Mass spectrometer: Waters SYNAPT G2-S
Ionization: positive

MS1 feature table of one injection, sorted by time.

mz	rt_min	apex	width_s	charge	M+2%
237.1959	9.26	5.8e2	43	-	-
271.2035	9.26	4.3e2	17	-	-
381.1089	9.26	3.9e2	20	-	-
527.2478	9.26	3.7e2	32	-	-
429.2386	9.32	1.0e3	32	-	-
282.0488	9.32	7.8e2	41	-	-
178.1076	9.32	7.1e2	17	-	-
395.1678	9.32	4.9e2	88	-	-
324.9882	9.32	4.7e2	36	-	-
613.1878	9.32	4.6e2	41	-	-
252.1715	9.32	4.4e2	17	-	-
110.0712	9.32	4.3e2	20	-	-
199.1807	9.32	4.0e2	28	-	-
721.4932	9.32	3.7e2	32	-	-
515.5334	9.32	3.3e2	40	-	-
127.0734	9.32	3.3e2	25	-	-
166.1596	9.32	2.8e2	45	-	-
135.0447	9.32	2.3e2	32	-	-
224.1290	9.40	1.2e3	33	-	-
173.1288	9.40	1.1e3	28	-	-
126.0919	9.40	1.1e3	23	-	-
310.1763	9.40	9.6e2	17	-	-
272.9768	9.40	9.6e2	17	-	-
242.1579	9.40	9.1e2	69	-	-
114.0918	9.40	9.0e2	17	-	-
308.1858	9.40	8.8e2	36	-	-
121.0399	9.40	8.6e2	20	-	-
375.0979	9.40	6.5e2	17	-	-
204.1232	9.40	5.8e2	61	-	-
346.3087	9.40	5.6e2	32	-	-
663.4587	9.40	4.8e2	32	-	-
801.2514	9.40	4.8e2	23	-	-
296.2950	9.40	4.5e2	23	-	-
230.1589	9.40	4.5e2	40	-	-
103.9558	9.40	4.4e2	20	-	-
210.1853	9.40	4.4e2	85	-	-
138.0559	9.40	3.8e2	72	-	-
400.9837	9.40	3.8e2	76	-	-
445.2937	9.40	3.7e2	25	-	-
381.2493	9.40	2.8e2	17	-	-
139.0505	9.46	1.1e3	16	-	-
310.2014	9.46	1.0e3	20	-	-
237.0813	9.46	6.5e2	15	-	-
327.2033	9.46	6.1e2	36	-	-
343.2964	9.46	5.1e2	21	-	-
764.2141	9.46	4.9e2	32	-	-
268.9785	9.46	4.0e2	96	-	-
838.2312	9.46	3.7e2	48	-	-
371.1016	9.46	3.3e2	40	-	-
476.3062	9.46	3.2e2	36	-	-
343.0158	9.53	4.0e2	68	-	-
162.4022	9.59	1.2e3	20	-	-
162.4862	9.59	9.1e2	15	-	-
763.2291	9.59	4.8e2	40	-	-
367.1496	9.65	1.1e3	15	-	-
612.3011	9.65	9.9e2	20	-	-
137.0459	9.65	5.0e2	68	-	-
177.1119	9.65	3.8e2	56	-	-
203.1394	9.73	1.1e3	20	-	-
162.4774	9.73	1.0e3	20	-	-
264.1272	9.73	8.2e2	15	-	-
103.0759	9.73	4.0e2	25	-	-
152.0708	9.73	3.0e2	41	-	-
363.3097	9.73	2.5e2	43	-	-
171.0778	9.79	1.2e3	16	-	-
371.2238	9.79	5.2e2	32	-	-
133.0728	9.79	3.5e2	21	-	-
120.1025	9.87	8.4e2	48	-	-
217.1037	9.87	4.8e2	25	-	-
430.0890	9.87	3.8e2	36	-	-
230.1559	9.87	3.6e2	20	-	-
281.1870	9.87	3.5e2	28	-	-
280.1752	9.87	3.5e2	73	-	-
361.3653	9.92	9.8e2	209	-	-
837.2356	9.92	9.7e2	169	-	-
357.0662	9.92	9.4e2	41	-	-
262.1284	9.92	8.8e2	23	-	-
178.1079	9.92	6.1e2	40	-	-
323.1960	9.92	5.4e2	41	-	-
195.1229	9.92	5.3e2	45	-	-
138.0916	9.92	5.1e2	89	-	-
229.1170	9.92	4.3e2	32	-	-
111.0921	9.92	3.6e2	76	-	-
324.9843	9.92	3.5e2	45	-	-
369.3820	9.92	2.9e2	65	-	-
477.2991	9.92	2.7e2	45	-	-
294.1559	9.92	2.6e2	36	-	-
174.0903	9.92	2.6e2	28	-	-
223.0252	9.92	2.5e2	43	-	-
309.2175	10.00	8.5e2	36	-	-
109.0767	10.00	6.7e2	33	-	-
209.0112	10.00	5.2e2	61	-	-
375.0964	10.00	4.4e2	25	-	-
148.0969	10.00	3.8e2	40	-	-
445.2632	10.00	3.4e2	48	-	-
149.0597	10.00	3.0e2	36	-	-
296.2941	10.06	4.8e2	36	-	-
182.1914	10.06	4.5e2	96	-	-
228.0977	10.06	4.2e2	15	-	-
170.1176	10.06	3.8e2	41	-	-
195.1575	10.06	3.5e2	76	-	-
238.1778	10.06	3.5e2	32	-	-
206.6537	10.06	3.4e2	36	-	-
297.0452	10.06	3.3e2	65	-	-
614.1789	10.06	3.0e2	56	-	-
139.1235	10.06	2.6e2	36	-	-
276.1564	10.12	1.0e3	17	-	-
274.1882	10.12	8.6e2	25	-	-
145.0978	10.12	8.0e2	65	-	-
322.2097	10.12	5.1e2	33	-	-
195.1137	10.12	4.5e2	20	-	-
212.1644	10.12	3.9e2	40	-	-
206.1390	10.12	3.5e2	32	-	-
710.2032	10.12	3.2e2	40	-	-
173.1288	10.20	1.0e3	32	-	-
156.9622	10.20	9.7e2	23	-	-
310.2000	10.20	9.4e2	41	-	-
133.0864	10.20	7.0e2	56	-	-
180.9986	10.20	6.5e2	28	-	-
111.0556	10.20	6.0e2	28	-	-
512.4134	10.20	5.9e2	32	-	-
139.0509	10.20	5.7e2	32	-	-
222.1339	10.20	5.6e2	36	-	-
116.0710	10.20	5.4e2	69	-	-
186.1062	10.20	5.3e2	36	-	-
127.0736	10.20	5.2e2	28	-	-
361.2057	10.20	5.1e2	25	-	-
111.0676	10.20	4.8e2	20	-	-
371.0647	10.20	4.5e2	201	-	-
283.1749	10.20	4.4e2	41	-	-
324.3275	10.20	4.0e2	23	-	-
140.9674	10.20	3.8e2	32	-	-
159.0767	10.20	3.6e2	17	-	-
198.9720	10.20	3.3e2	25	-	-
152.1070	10.20	2.9e2	41	-	-
208.1320	10.20	2.6e2	28	-	-
308.1852	10.26	1.2e3	45	1	-
216.0145	10.26	1.1e3	17	-	-
170.1294	10.26	1.1e3	23	-	-
288.1442	10.26	1.0e3	21	-	-
763.2177	10.26	1.0e3	65	-	-
170.9775	10.26	7.4e2	20	-	-
266.9981	10.26	7.1e2	146	-	-
252.1704	10.26	6.5e2	33	-	-
187.1445	10.26	5.9e2	43	-	-
280.0952	10.26	5.7e2	23	-	-
138.9518	10.26	5.5e2	32	-	-
297.2175	10.26	5.4e2	41	-	-
348.3250	10.26	5.3e2	189	-	-
294.2057	10.26	5.3e2	81	-	-
280.1854	10.26	5.0e2	41	-	-
177.0029	10.26	5.0e2	28	-	-
297.1449	10.26	4.8e2	28	-	-
415.2512	10.26	4.7e2	21	-	-
255.0932	10.26	4.6e2	36	-	-
159.1143	10.26	4.5e2	36	-	-
162.9878	10.26	4.5e2	56	-	-
315.1285	10.26	4.3e2	20	-	-
180.1022	10.26	3.8e2	33	-	-
340.1962	10.26	3.2e2	41	-	-
371.3269	10.26	3.0e2	45	-	-
205.0349	10.34	9.0e2	32	-	-
209.1647	10.34	8.9e2	41	-	-
613.1810	10.34	6.9e2	88	-	-
269.1501	10.34	5.7e2	28	-	-
664.4541	10.34	5.4e2	81	-	-
178.1442	10.34	5.3e2	49	-	-
235.9131	10.34	2.9e2	36	-	-
178.0589	10.39	8.0e2	40	-	-
371.2286	10.39	4.6e2	61	-	-
210.1122	10.39	4.2e2	23	-	-
200.0405	10.47	1.1e3	36	-	-
612.1902	10.47	6.2e2	63	-	-
191.0772	10.47	4.3e2	28	-	-
275.1090	10.47	3.2e2	68	-	-
252.1442	10.53	1.2e3	20	-	-
302.9054	10.53	8.1e2	15	-	-
146.9262	10.53	6.9e2	32	-	-
504.8095	10.53	5.5e2	28	-	-
480.8400	10.53	4.9e2	15	-	-
801.2388	10.53	4.8e2	69	-	-
276.0520	10.53	4.4e2	45	-	-
211.9126	10.53	3.6e2	76	-	-
271.1513	10.53	3.4e2	68	-	-
527.8122	10.53	3.0e2	15	-	-
301.1617	10.53	2.9e2	52	-	-
634.8122	10.59	1.2e3	17	-	-
502.8116	10.59	1.1e3	40	-	-
398.9234	10.59	1.1e3	25	-	-
438.8321	10.59	1.1e3	20	-	-
438.9155	10.59	1.0e3	20	-	-
504.8862	10.59	1.0e3	20	-	-
633.7774	10.59	9.0e2	15	-	-
602.7839	10.59	8.6e2	20	-	-
544.7980	10.59	7.0e2	20	-	-
315.1767	10.59	6.8e2	63	-	-
292.8765	10.59	6.5e2	25	-	-
408.8676	10.59	6.3e2	15	-	-
268.9979	10.59	5.7e2	23	-	-
610.8524	10.59	5.6e2	15	-	-
393.2074	10.59	5.6e2	32	-	-
798.7454	10.59	5.4e2	28	2	-
437.2361	10.59	5.2e2	36	-	-
560.7964	10.59	5.2e2	20	-	-
652.7619	10.59	4.6e2	36	-	-
164.9946	10.59	4.0e2	35	-	-
480.9260	10.59	3.8e2	28	-	-
676.7550	10.59	3.4e2	25	-	-
698.7899	10.67	1.2e3	15	-	-
184.0736	10.67	1.1e3	17	-	-
332.8944	10.67	1.1e3	23	-	-
610.7672	10.67	1.1e3	20	-	-
454.8316	10.67	9.9e2	32	-	-
613.7840	10.67	9.8e2	28	-	-
507.8133	10.67	8.8e2	20	-	-
332.8676	10.67	8.5e2	28	-	-
826.7358	10.67	8.0e2	20	-	-
379.1920	10.67	6.8e2	56	-	-
250.8915	10.67	6.8e2	53	-	-
502.8071	10.67	6.1e2	45	-	-
726.9342	10.67	4.8e2	32	-	-
739.7478	10.67	4.6e2	17	-	-
546.7998	10.67	4.6e2	32	-	-
676.8067	10.67	4.0e2	25	-	-
591.7981	10.67	3.9e2	17	-	-
203.1393	10.67	2.6e2	28	-	-
359.2393	10.73	8.0e2	28	-	-
438.8601	10.73	5.6e2	25	-	-
209.9152	10.73	4.4e2	141	-	-
179.0351	10.73	4.0e2	48	-	-
331.2084	10.81	1.1e3	52	-	-
173.0787	10.81	9.8e2	52	-	-
335.1253	10.81	7.2e2	88	-	-
189.1236	10.81	6.7e2	16	-	-
129.1030	10.81	6.0e2	36	-	-
215.1252	10.81	6.0e2	60	-	-
756.7469	10.81	5.4e2	23	-	-
511.2700	10.81	4.2e2	32	-	-
517.3686	10.81	3.7e2	32	-	-
588.7765	10.87	1.1e3	20	-	-
241.0311	10.87	8.6e2	20	-	-
518.7842	10.87	7.3e2	20	-	-
349.1829	10.87	6.6e2	48	-	-
536.1580	10.87	5.8e2	40	-	-
503.1057	10.87	5.3e2	121	-	-
694.7393	10.87	5.1e2	16	-	-
413.2650	10.94	9.0e2	85	1	-
203.0529	10.94	6.1e2	15	-	-
178.1441	10.94	5.7e2	149	-	-
280.0957	10.94	4.9e2	174	-	-
250.1294	10.94	4.1e2	32	-	-
498.7897	10.94	4.0e2	15	-	-
306.9761	10.94	3.7e2	15	-	-
467.2471	11.00	5.6e2	48	-	-
237.1959	11.00	5.1e2	194	-	-
351.0961	11.00	4.4e2	65	-	-
199.1805	11.00	4.0e2	121	-	-
764.2121	11.00	3.9e2	93	-	-
238.1811	11.06	3.2e2	45	-	-
368.4233	11.06	3.0e2	52	-	-
252.9409	11.06	2.9e2	36	-	-
369.3833	11.06	2.9e2	65	-	-
184.1698	11.06	2.2e2	28	-	-
335.1676	11.14	7.9e2	65	-	-
206.1177	11.14	7.1e2	76	-	-
213.1241	11.14	6.5e2	48	-	-
340.1589	11.14	6.2e2	21	-	-
334.3356	11.14	6.0e2	36	-	-
187.1262	11.14	4.7e2	116	-	-
231.2518	11.14	3.4e2	28	-	-
429.3168	11.14	3.3e2	72	-	-
291.1426	11.14	3.2e2	28	-	-
249.1950	11.14	2.9e2	73	-	-
237.2332	11.14	2.6e2	28	-	-
343.0145	11.20	5.5e2	88	-	-
248.1625	11.20	4.9e2	118	-	-
125.1085	11.20	4.8e2	80	-	-
838.2357	11.20	4.7e2	73	-	-
430.0891	11.20	4.1e2	133	-	-
801.2438	11.20	3.6e2	141	-	-
608.3843	11.20	3.2e2	60	-	-
722.5063	11.28	1.0e3	76	-	-
309.2188	11.28	7.8e2	52	-	-
195.1121	11.28	4.6e2	101	-	-
297.0458	11.28	3.5e2	41	-	-
751.2200	11.28	3.5e2	33	-	-
166.0873	11.28	3.4e2	68	-	-
261.1094	11.28	3.4e2	32	-	-
198.0895	11.33	9.9e2	15	-	-
100.1123	11.33	9.5e2	15	-	-
266.1225	11.33	7.1e2	23	-	-
441.2955	11.33	5.2e2	61	-	-
233.1620	11.33	4.6e2	28	-	-
468.3891	11.33	4.5e2	141	-	-
752.2299	11.33	4.4e2	81	-	-
337.1044	11.33	4.3e2	68	-	-
163.0756	11.33	3.9e2	89	-	-
285.3346	11.33	3.6e2	36	-	-
495.2539	11.33	3.1e2	21	-	-
196.1322	11.33	2.7e2	43	-	-
300.2005	11.33	2.7e2	28	-	-
252.1686	11.41	6.4e2	23	-	-
210.1850	11.41	5.8e2	116	-	-
371.2250	11.41	5.4e2	43	-	-
307.2039	11.41	4.5e2	40	-	-
212.1643	11.41	3.6e2	73	-	-
178.1218	11.41	3.1e2	53	-	-
356.1904	11.47	9.8e2	25	-	-
283.1743	11.47	5.4e2	113	-	-
710.2057	11.47	3.8e2	101	-	-
192.1236	11.53	9.7e2	20	-	-
715.1777	11.53	9.6e2	12	-	-
310.2001	11.53	9.3e2	89	-	-
340.1974	11.53	9.1e2	33	-	-
209.1645	11.53	8.7e2	78	-	-
206.6563	11.53	5.6e2	33	-	-
280.1914	11.53	5.0e2	35	-	-
129.1029	11.53	4.5e2	105	-	-
357.2097	11.53	4.3e2	65	-	-
407.2313	11.53	4.2e2	25	-	-
614.1827	11.53	3.7e2	33	-	-
220.9905	11.53	3.6e2	53	-	-
399.2493	11.53	3.6e2	36	-	-
293.1702	11.53	3.2e2	68	-	-
489.2888	11.53	3.1e2	73	-	-
181.1595	11.53	3.1e2	20	-	-
250.9407	11.53	1.8e2	20	-	-
458.4741	11.61	7.5e2	23	-	-
195.1862	11.61	3.8e2	177	-	-
325.2119	11.61	3.7e2	32	-	-
309.2153	11.67	9.1e2	65	-	-
346.3095	11.67	6.8e2	60	-	-
512.4159	11.67	6.1e2	153	-	-
282.1534	11.67	5.7e2	32	-	-
221.0843	11.67	5.1e2	206	-	-
255.0978	11.67	4.4e2	16	-	-
237.1587	11.67	3.7e2	33	-	-
151.0970	11.67	3.0e2	43	-	-
192.8881	11.75	8.5e2	93	-	-
297.1440	11.75	8.5e2	109	-	-
342.0185	11.75	6.7e2	202	-	-
317.1919	11.75	6.1e2	36	-	-
170.1368	11.75	4.2e2	108	-	-
354.1755	11.75	3.8e2	56	-	-
290.1752	11.75	3.5e2	28	-	-
462.2895	11.75	3.2e2	65	-	-
328.2102	11.75	3.2e2	33	-	-
227.1486	11.75	2.2e2	28	-	-
307.2010	11.80	6.0e2	48	-	-
357.2131	11.80	5.3e2	105	-	-
445.2614	11.80	4.4e2	36	-	-
424.3616	11.80	2.2e2	43	-	-
465.0501	11.88	1.1e3	12	-	-
556.4432	11.88	4.3e2	76	-	-
310.1524	11.88	4.1e2	23	-	-
181.1342	11.88	3.7e2	78	-	-
322.2167	11.88	3.5e2	32	-	-
459.4742	11.88	3.3e2	53	-	-
332.1837	11.88	3.0e2	23	-	-
429.0877	11.94	9.5e2	108	-	-
239.1496	11.94	7.9e2	28	-	-
214.1369	11.94	5.6e2	56	-	-
340.1911	11.94	5.2e2	61	-	-
371.1016	11.94	4.9e2	125	-	-
236.1677	11.94	4.1e2	45	-	-
250.1807	11.94	4.0e2	28	-	-
309.1879	11.94	4.0e2	52	-	-
269.2669	11.94	3.2e2	121	-	-
198.9183	11.94	2.9e2	56	-	-
228.1025	11.94	2.7e2	41	-	-
136.0621	11.94	2.6e2	25	-	-
164.1077	11.94	2.5e2	25	-	-
417.0422	12.00	8.8e2	23	-	-
111.0752	12.00	7.2e2	69	-	-
338.1435	12.00	6.0e2	28	-	-
166.1594	12.00	4.4e2	88	-	-
219.1870	12.00	4.2e2	48	-	-
153.8602	12.00	4.0e2	68	-	-
153.0908	12.00	3.8e2	23	-	-
180.1024	12.08	4.7e2	32	-	-
272.1707	12.08	4.4e2	48	-	-
223.0454	12.08	3.6e2	76	-	-
157.0431	12.08	3.6e2	108	-	-
311.2033	12.08	3.6e2	141	-	-
309.1654	12.08	3.2e2	56	-	-
441.2996	12.08	3.1e2	20	-	-
176.8756	12.14	7.8e2	146	-	-
227.1839	12.14	6.9e2	45	-	-
326.9659	12.14	5.2e2	269	-	-
184.1700	12.14	3.6e2	36	-	-
264.1950	12.14	3.0e2	28	-	-
693.1779	12.14	2.9e2	36	-	-
182.1184	12.14	2.9e2	40	-	-
357.0138	12.14	2.8e2	36	-	-
309.2171	12.22	8.2e2	184	-	-
397.2550	12.22	7.7e2	25	-	-
173.1295	12.22	3.5e2	65	-	-
476.3071	12.22	3.3e2	116	-	-
286.3111	12.22	2.6e2	81	-	-
187.1286	12.22	2.2e2	16	-	-
